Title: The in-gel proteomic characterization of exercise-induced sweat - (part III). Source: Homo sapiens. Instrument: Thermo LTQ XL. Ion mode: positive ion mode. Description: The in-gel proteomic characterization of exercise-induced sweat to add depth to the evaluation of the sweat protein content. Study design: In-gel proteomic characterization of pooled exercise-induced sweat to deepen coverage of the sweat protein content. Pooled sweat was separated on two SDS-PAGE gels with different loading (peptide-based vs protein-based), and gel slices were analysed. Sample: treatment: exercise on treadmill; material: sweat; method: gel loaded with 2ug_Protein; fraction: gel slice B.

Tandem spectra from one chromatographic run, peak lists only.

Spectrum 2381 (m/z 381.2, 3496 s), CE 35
Mass                 RelativeIntensity
-----------------------------------------
363.2                100
362.2                59
133.0                46
177.0                43
323.1                39
147.1                30
235.0                24
353.3                21
279.3                21
322.5                20
364.3                20
336.3                18
221.2                17
335.2                16
265.1                16
175.1                15
338.3                13
337.2                12
281.1                12
142.1                11
191.1                11
215.0                11
352.4                11
309.2                10
232.9                10
334.2                9
280.3                9
307.2                9

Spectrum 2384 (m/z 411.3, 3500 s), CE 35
Mass                 RelativeIntensity
-----------------------------------------
393.3                100
133.1                93
177.2                75
353.2                73
392.3                65
265.1                45
221.1                33
367.2                30
394.4                26
309.1                23
383.2                22
175.1                22
317.2                22
352.6                19
366.3                18
382.2                17
323.1                17
325.3                17
131.0                16
129.2                14
191.0                14
324.6                13
173.1                12
147.1                11
219.0                11
365.3                10
176.5                10
380.9                10

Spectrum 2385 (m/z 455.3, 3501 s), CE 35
Mass                 RelativeIntensity
-----------------------------------------
437.3                100
177.1                41
397.1                41
309.0                26
221.0                23
353.1                20
265.0                19
374.3                18
411.3                16
438.3                16
436.6                16
427.4                14
291.2                14
175.0                11
367.0                11
409.3                11
410.6                9
419.2                9
218.9                8
361.3                8
317.1                8
373.3                7
223.0                7
281.2                6
173.1                6
435.1                6
360.7                6
339.2                6

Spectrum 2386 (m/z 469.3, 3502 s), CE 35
Mass                 RelativeIntensity
-----------------------------------------
451.2                100
423.1                58
411.2                19
425.3                9
452.2                9
177.1                7
441.2                7
322.8                6
309.0                6
265.2                5
221.1                5
367.2                5
410.6                5
279.1                5
433.3                5
147.1                5
353.3                5
323.4                4
175.1                4
191.0                4
409.3                4
440.2                3
407.3                3
349.4                3
393.3                3
413.4                3
454.4                3
295.3                2

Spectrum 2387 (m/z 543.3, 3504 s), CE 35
Mass                 RelativeIntensity
-----------------------------------------
525.3                100
356.3                77
524.5                71
499.5                32
357.3                29
485.2                26
514.2                24
515.2                19
484.2                18
177.0                17
498.5                15
497.3                15
221.1                13
523.7                12
526.3                11
358.4                10
392.2                10
441.2                10
265.0                9
408.2                9
372.3                9
457.1                9
436.5                9
507.3                8
481.2                8
479.4                8
396.6                8
353.2                8

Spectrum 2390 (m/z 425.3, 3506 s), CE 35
Mass                 RelativeIntensity
-----------------------------------------
407.3                100
406.4                69
397.4                43
381.3                30
396.6                28
380.4                23
331.2                22
379.2                21
351.2                16
408.2                16
367.3                15
261.5                14
383.2                12
365.2                12
291.5                12
371.3                12
366.7                12
304.6                11
142.1                11
410.1                11
355.1                11
240.3                10
173.2                9
384.8                9
305.2                9
292.5                9
382.1                9
279.0                9

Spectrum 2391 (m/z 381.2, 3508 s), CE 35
Mass                 RelativeIntensity
-----------------------------------------
363.3                100
323.1                84
133.1                71
362.3                58
177.0                53
147.0                50
322.3                33
235.2                29
353.1                29
221.1                26
279.2                24
352.2                20
335.3                19
191.1                19
337.2                18
338.6                17
265.2                15
131.2                15
175.0                14
215.2                14
305.0                14
264.4                13
295.3                13
304.3                13
319.4                12
278.3                12
334.2                12
220.0                12

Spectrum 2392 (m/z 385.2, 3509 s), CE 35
Mass                 RelativeIntensity
-----------------------------------------
133.0                100
367.2                95
147.1                76
177.0                67
366.4                47
341.3                43
221.0                37
297.3                36
327.2                34
309.0                21
265.1                21
357.3                17
283.1                17
190.9                17
269.1                16
340.5                15
235.2                14
326.2                13
239.1                12
368.2                12
278.7                10
175.0                10
349.2                9
356.2                9
323.0                8
236.5                8
264.5                7
253.2                7

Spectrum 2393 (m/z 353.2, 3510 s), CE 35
Mass                 RelativeIntensity
-----------------------------------------
133.0                100
176.9                93
335.2                84
311.2                75
279.3                67
221.2                51
265.2                46
334.2                45
325.2                36
309.2                33
317.2                24
261.3                23
295.3                21
307.2                20
329.0                18
267.4                18
308.5                18
297.2                17
324.4                16
278.5                16
312.2                15
294.3                15
219.2                14
117.3                14
282.1                14
336.1                14
131.0                13
161.1                12

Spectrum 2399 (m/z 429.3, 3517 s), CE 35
Mass                 RelativeIntensity
-----------------------------------------
341.1                100
385.2                100
411.2                55
410.4                18
133.1                13
386.1                11
401.3                10
384.5                10
177.0                9
412.2                9
147.1                9
383.3                8
358.7                8
265.0                8
371.4                6
309.3                6
148.9                5
323.2                5
409.2                5
317.2                5
370.7                5
215.3                5
191.0                4
221.3                4
283.3                4
353.2                4
241.1                4
254.9                4

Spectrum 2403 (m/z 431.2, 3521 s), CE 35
Mass                 RelativeIntensity
-----------------------------------------
412.3                100
413.3                98
343.2                63
342.1                32
373.1                30
314.8                26
386.4                24
320.9                21
403.2                19
341.1                18
311.4                18
297.2                17
318.1                15
385.2                14
387.3                14
227.2                14
284.1                12
333.3                12
296.2                12
395.4                11
169.1                11
133.1                11
388.3                11
245.3                11
372.3                10
354.6                10
384.4                10
360.3                9

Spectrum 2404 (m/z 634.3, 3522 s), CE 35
Mass                 RelativeIntensity
-----------------------------------------
448.3                100
447.3                29
449.4                23
463.3                14
446.4                13
464.4                10
606.3                7
615.4                6
462.6                5
616.3                5
590.2                4
510.3                3
605.3                3
604.4                3
445.8                3

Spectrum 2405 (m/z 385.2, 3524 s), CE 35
Mass                 RelativeIntensity
-----------------------------------------
367.3                100
341.2                63
133.1                49
366.4                43
147.0                36
177.2                33
357.1                29
265.0                24
227.2                21
191.0                18
327.1                18
297.2                17
368.3                16
325.3                15
349.3                15
304.0                14
339.3                13
291.2                12
385.0                12
221.1                12
271.3                11
313.5                11
176.5                10
292.2                9
340.2                9
323.1                9
342.2                9
283.2                9

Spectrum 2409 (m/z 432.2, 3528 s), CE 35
Mass                 RelativeIntensity
-----------------------------------------
415.3                100
414.5                27
413.4                5
403.2                3
404.2                3

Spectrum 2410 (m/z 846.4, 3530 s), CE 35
Mass                 RelativeIntensity
-----------------------------------------
828.5                100
827.6                43
813.7                34
802.6                28
486.7                27
731.3                27
747.1                24
820.1                15
710.5                12
810.5                12
704.8                11
791.8                10
492.6                10
473.2                10
784.6                10
487.8                10
349.4                10
426.0                9
626.4                9
412.1                9
766.3                9
660.6                8
345.3                8
818.7                8
507.4                8
606.9                7
770.4                7
589.5                7

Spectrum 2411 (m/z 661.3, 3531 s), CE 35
Mass                 RelativeIntensity
-----------------------------------------
476.3                100
492.3                7
618.3                5
646.3                5
490.4                4
474.3                3
462.4                2
634.5                2

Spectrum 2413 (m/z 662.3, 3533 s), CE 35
Mass                 RelativeIntensity
-----------------------------------------
476.3                100
477.3                23
492.4                8
618.3                5
646.3                4
490.4                4
634.4                3
633.4                3
491.5                2
462.4                2
493.5                2
619.5                2

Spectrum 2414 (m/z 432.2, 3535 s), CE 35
Mass                 RelativeIntensity
-----------------------------------------
415.3                100
414.7                44
413.3                8
320.7                3
397.3                3
388.4                2
412.2                2

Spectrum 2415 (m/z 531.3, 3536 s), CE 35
Mass                 RelativeIntensity
-----------------------------------------
513.2                100

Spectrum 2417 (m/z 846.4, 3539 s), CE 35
Mass                 RelativeIntensity
-----------------------------------------
826.0                100
717.7                89
733.2                80
729.5                77
802.6                68
828.4                68
521.2                65
459.6                62
454.3                60
595.7                57
831.2                54
449.3                53
774.2                42
772.5                36
819.5                31
664.8                29
811.6                27
810.6                26
462.4                26
803.6                23
829.5                23
542.3                22
332.8                22
808.3                20
460.3                17
551.6                17

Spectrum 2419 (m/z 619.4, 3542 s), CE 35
Mass                 RelativeIntensity
-----------------------------------------
573.4                100
515.4                17
574.4                11
516.6                4
531.3                4
433.3                3
600.2                3
527.4                3
601.1                2

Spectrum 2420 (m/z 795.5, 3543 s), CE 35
Mass                 RelativeIntensity
-----------------------------------------
737.7                100
661.3                74
795.7                64
603.6                58
662.3                46
738.7                45
777.5                38
564.6                26
719.7                23
418.5                23
447.0                22
720.6                21
679.6                20
649.4                20
444.9                19
709.6                19
429.8                17
503.8                17
505.7                17
604.4                16
677.4                16
735.7                15
621.6                14
563.6                13
504.8                11
437.1                11
749.5                9
750.4                9

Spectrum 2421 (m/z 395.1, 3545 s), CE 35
Mass                 RelativeIntensity
-----------------------------------------
301.2                100
317.1                40
377.3                36
376.2                15
359.6                14
366.6                10
121.0                9
293.2                8
338.2                7
215.2                7
375.2                6
265.1                6
315.3                6
279.2                6
287.3                6
318.2                5
289.1                5
139.2                5
339.3                5
351.4                5
358.3                4
225.1                4
133.1                4
347.5                4
363.2                4
331.4                4
350.4                3
196.5                3

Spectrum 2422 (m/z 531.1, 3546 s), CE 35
Mass                 RelativeIntensity
-----------------------------------------
513.2                100
485.4                3
473.5                2
514.4                2

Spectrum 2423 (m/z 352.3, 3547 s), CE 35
Mass                 RelativeIntensity
-----------------------------------------
311.1                100
329.0                36
334.4                10
127.2                3
309.2                2
268.1                2

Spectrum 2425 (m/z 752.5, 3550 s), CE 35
Mass                 RelativeIntensity
-----------------------------------------
735.3                100
734.0                9
623.4                6
277.3                6
352.9                5
303.1                5
255.1                4
309.3                4
365.5                4
221.1                4
275.1                3
321.3                3
265.2                3
673.6                3
308.6                3
320.1                2
247.5                2
497.2                2
647.4                2
485.4                2
705.8                2

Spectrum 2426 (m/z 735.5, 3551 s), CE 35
Mass                 RelativeIntensity
-----------------------------------------
277.3                100
712.0                87
340.7                45
387.3                43
297.3                37
279.2                35
265.2                33
343.3                32
353.3                30
346.9                29
309.1                27
693.4                26
647.6                25
239.2                25
348.9                24
716.9                24
707.6                23
607.4                22
678.8                18
235.2                17
717.6                15
623.3                14
515.2                12
691.0                10
397.0                10

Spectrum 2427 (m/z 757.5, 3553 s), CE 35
Mass                 RelativeIntensity
-----------------------------------------
685.5                100
645.5                92
507.4                70
419.3                58
523.5                56
331.2                33
646.6                26
347.3                23
435.1                19
669.9                18
463.5                17
375.1                16
551.5                16
436.3                14
359.3                14
479.6                13
552.4                13
729.2                13
287.2                12
301.3                12
314.9                11
226.7                11
480.3                11
686.8                10
449.1                10
464.6                10
271.1                10
721.5                9

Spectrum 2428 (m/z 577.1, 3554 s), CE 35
Mass                 RelativeIntensity
-----------------------------------------
559.2                100
193.0                29
560.2                22
533.5                10
277.2                9
385.4                5
325.3                5
367.2                4
549.3                4
514.9                3
358.6                3
370.3                3
521.2                3
259.2                3
530.6                3
364.3                2
309.1                2

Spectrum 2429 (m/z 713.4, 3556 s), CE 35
Mass                 RelativeIntensity
-----------------------------------------
463.4                100
641.5                73
287.3                42
479.4                35
347.2                32
375.3                29
601.4                29
435.2                23
419.4                21
315.2                21
331.2                21
507.4                20
271.3                20
391.4                17
655.3                16
243.2                15
656.2                14
215.0                13
642.5                12
464.5                12
611.5                12
273.3                11
480.5                11
317.1                10
213.4                9
695.0                7
359.2                7
668.6                7

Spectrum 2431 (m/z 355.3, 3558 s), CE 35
Mass                 RelativeIntensity
-----------------------------------------
281.1                100
263.3                48
245.2                33
299.3                13
267.0                11
179.1                9
149.1                8
193.0                8
163.2                7
161.1                7
175.2                7
189.1                7
135.1                7
165.1                6
298.6                6
337.3                6
207.2                5
147.1                5
221.2                4
153.1                4
181.2                3
111.1                3
253.3                3
123.1                3
137.1                3
129.2                2
197.3                2
109.2                2

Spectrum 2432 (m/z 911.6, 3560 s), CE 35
Mass                 RelativeIntensity
-----------------------------------------
911.8                100
853.8                49
778.8                47
795.8                41
445.2                40
487.4                40
563.6                38
777.6                36
719.8                33
661.7                30
735.7                27
503.5                27
603.6                25
679.7                23
796.9                21
387.4                19
835.5                18
746.2                18
504.4                17
621.2                16
721.0                15
330.6                15
680.7                15
737.8                14
389.5                14
727.4                13
869.7                13
888.9                12

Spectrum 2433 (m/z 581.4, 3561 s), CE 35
Mass                 RelativeIntensity
-----------------------------------------
469.5                100
509.4                78
331.2                77
243.1                37
347.4                35
303.3                31
315.1                26
213.1                24
405.2                21
287.0                20
304.0                20
332.2                18
394.1                17
510.7                17
470.4                15
215.4                15
375.3                14
361.6                13
564.5                13
271.3                13
523.6                12
169.8                11
258.5                11
480.1                10
563.6                10
376.4                10
265.2                10
349.2                9

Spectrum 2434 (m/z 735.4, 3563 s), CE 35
Mass                 RelativeIntensity
-----------------------------------------
689.5                100
690.6                11
631.6                10
619.6                4
691.7                4

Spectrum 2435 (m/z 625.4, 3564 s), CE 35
Mass                 RelativeIntensity
-----------------------------------------
287.1                100
553.4                97
513.3                73
554.5                57
465.2                31
514.3                29
375.4                24
540.3                21
332.4                19
439.3                19
580.6                19
419.6                18
391.3                15
258.3                15
514.9                15
271.3                14
589.4                14
418.9                14
579.5                14
199.1                14
257.2                13
288.2                12
214.8                11
535.4                10
549.7                9
582.6                8
374.4                8
186.1                8

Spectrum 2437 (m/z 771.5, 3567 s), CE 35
Mass                 RelativeIntensity
-----------------------------------------
685.4                100
686.5                34
507.3                32
645.5                19
523.3                18
435.4                14
419.3                12
551.4                9
479.3                8
331.2                7
375.3                7
699.5                7
646.5                5
287.2                5
508.4                5
420.4                4
315.2                4
463.4                4
271.2                4
668.7                2
243.2                2
700.5                2
347.2                2

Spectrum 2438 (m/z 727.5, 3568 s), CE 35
Mass                 RelativeIntensity
-----------------------------------------
641.4                100
463.3                27
642.4                23
601.5                16
479.3                13
375.4                10
287.2                10
331.3                8
271.0                7
435.2                7
655.6                6
391.4                6
243.2                5
315.4                5
507.5                4
419.5                4
303.0                3
602.6                3
709.2                3
418.9                3
273.2                3
301.2                2
347.2                2

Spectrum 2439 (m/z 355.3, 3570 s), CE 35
Mass                 RelativeIntensity
-----------------------------------------
281.2                100
263.2                86
245.2                45
267.1                41
337.3                20
179.2                18
135.0                16
165.0                14
151.0                13
149.1                13
161.1                11
189.1                11
133.2                9
147.1                9
182.7                8
109.1                8
207.2                8
121.1                7
203.3                7
221.3                7
299.0                7
280.5                6
163.3                6
106.9                6
312.9                5
123.3                5
175.1                5
285.1                5

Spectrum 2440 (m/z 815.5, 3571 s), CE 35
Mass                 RelativeIntensity
-----------------------------------------
729.5                100
551.5                35
730.5                31
567.4                20
375.5                19
463.0                16
689.7                16
479.4                16
595.2                13
392.5                11
331.3                10
690.7                9
463.6                9
523.4                8
244.8                7
391.0                7
681.6                7
271.1                6
419.1                6
435.3                5
743.3                5
376.2                5
315.4                4
744.0                4
715.3                4
596.1                4
552.5                3
287.1                3

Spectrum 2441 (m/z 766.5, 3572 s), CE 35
Mass                 RelativeIntensity
-----------------------------------------
749.4                100
719.6                30
291.3                20
705.9                17
666.7                16
335.2                16
722.0                12
720.6                11
617.4                10
623.4                10
423.4                8
245.4                5
529.1                5
551.3                5
288.9                4
405.2                4
235.0                4
308.7                3
397.6                3
395.4                3
323.4                3

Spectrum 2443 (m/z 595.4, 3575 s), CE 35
Mass                 RelativeIntensity
-----------------------------------------
509.4                100
469.2                43
331.3                30
510.4                21
470.4                15
243.2                10
287.1                10
303.2                8
347.3                8
375.2                8
199.1                7
523.3                5
271.0                5
258.8                5
213.4                5
227.2                4
348.3                3
549.4                3
332.3                3
494.1                3
259.4                3
537.3                3
577.4                3
491.3                2
315.2                2
361.2                2

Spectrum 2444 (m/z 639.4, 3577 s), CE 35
Mass                 RelativeIntensity
-----------------------------------------
553.3                100
513.5                44
554.4                32
375.2                32
391.3                31
287.1                18
514.5                13
271.2                10
199.2                10
315.0                10
359.3                9
419.4                8
567.6                8
316.6                7
243.1                6
374.6                6
376.5                5
215.3                4
331.2                3
301.4                3
200.1                3
212.7                3
596.5                2
347.3                2
439.4                2
227.1                2

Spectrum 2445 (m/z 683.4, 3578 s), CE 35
Mass                 RelativeIntensity
-----------------------------------------
597.4                100
419.3                37
557.3                24
435.5                20
598.5                19
463.2                14
287.2                9
243.1                9
331.3                8
359.5                6
347.4                6
420.3                6
611.3                5
464.2                5
271.2                4
612.7                4
438.5                4
391.2                4
558.3                4
199.1                4
593.7                4
639.4                3
637.0                3
257.1                3
317.4                2
403.2                2
625.7                2

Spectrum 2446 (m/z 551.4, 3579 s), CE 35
Mass                 RelativeIntensity
-----------------------------------------
425.3                100
465.3                98
287.3                46
466.4                31
199.2                20
243.1                14
271.2                13
479.3                10
171.0                9
330.9                8
332.3                8
495.3                8
449.4                6
227.0                6
303.3                6
391.3                5
215.3                5
200.8                5
477.6                3
259.3                3
426.4                3
505.7                3
318.7                2
335.2                2
493.6                2
507.5                2

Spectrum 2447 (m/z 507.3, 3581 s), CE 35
Mass                 RelativeIntensity
-----------------------------------------
421.3                100
381.4                87
507.3                16
288.4                16
422.3                15
423.4                14
259.5                12
461.4                12
289.2                12
243.3                12
375.1                11
171.3                9
382.3                9
255.2                8
472.6                7
451.3                6
407.4                6
333.3                4
449.2                3

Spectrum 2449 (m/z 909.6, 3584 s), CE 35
Mass                 RelativeIntensity
-----------------------------------------
863.6                100
805.7                29
864.8                22
806.7                3
821.6                3
891.2                2
591.3                2
817.8                2
689.6                2

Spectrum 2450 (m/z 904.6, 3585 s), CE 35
Mass                 RelativeIntensity
-----------------------------------------
857.8                100
817.5                100
435.3                83
567.4                66
858.7                59
711.9                28
819.8                27
639.7                25
778.5                25
818.7                19
653.3                18
800.7                17

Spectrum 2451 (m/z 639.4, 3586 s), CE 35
Mass                 RelativeIntensity
-----------------------------------------
553.6                100
375.4                45
513.4                43
287.1                23
593.5                20
303.1                17
213.3                16
554.5                16
271.4                13
621.4                13
331.2                12
376.3                11
567.7                11
316.2                9
301.2                7
315.4                7
436.4                7
578.6                6
199.1                6
611.1                5
594.6                5
419.1                5
437.5                4
243.2                4
623.1                4
215.0                4
552.6                3
479.4                3

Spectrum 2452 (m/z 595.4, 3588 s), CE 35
Mass                 RelativeIntensity
-----------------------------------------
469.3                100
509.4                72
523.5                17
510.1                14
331.1                12
215.4                10
549.4                9
449.6                9
347.1                7
537.3                7
271.3                7
328.0                6
575.6                6
470.4                6
315.3                6
374.9                6
332.2                6
229.9                5
510.8                5
373.0                4
335.5                4
287.2                3
257.4                3
553.6                3
349.3                3
548.6                3
303.0                2
316.5                2

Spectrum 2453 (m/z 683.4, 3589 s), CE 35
Mass                 RelativeIntensity
-----------------------------------------
597.5                100
419.3                48
557.5                23
598.5                23
287.1                20
558.5                12
435.2                11
612.6                11
666.7                10
244.2                10
578.7                8
347.4                7
464.5                6
463.8                6
271.0                6
437.4                6
214.1                5
513.2                4
317.4                4
583.5                4
243.2                3
638.1                3
331.3                2
638.8                2

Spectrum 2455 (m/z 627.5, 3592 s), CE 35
Mass                 RelativeIntensity
-----------------------------------------
514.1                100
607.4                65
359.9                62
200.3                50
391.4                48
325.2                48
610.0                42
608.7                41
184.1                34
389.4                27
193.1                27
271.3                24
542.4                22
535.5                21
411.4                15
313.3                15
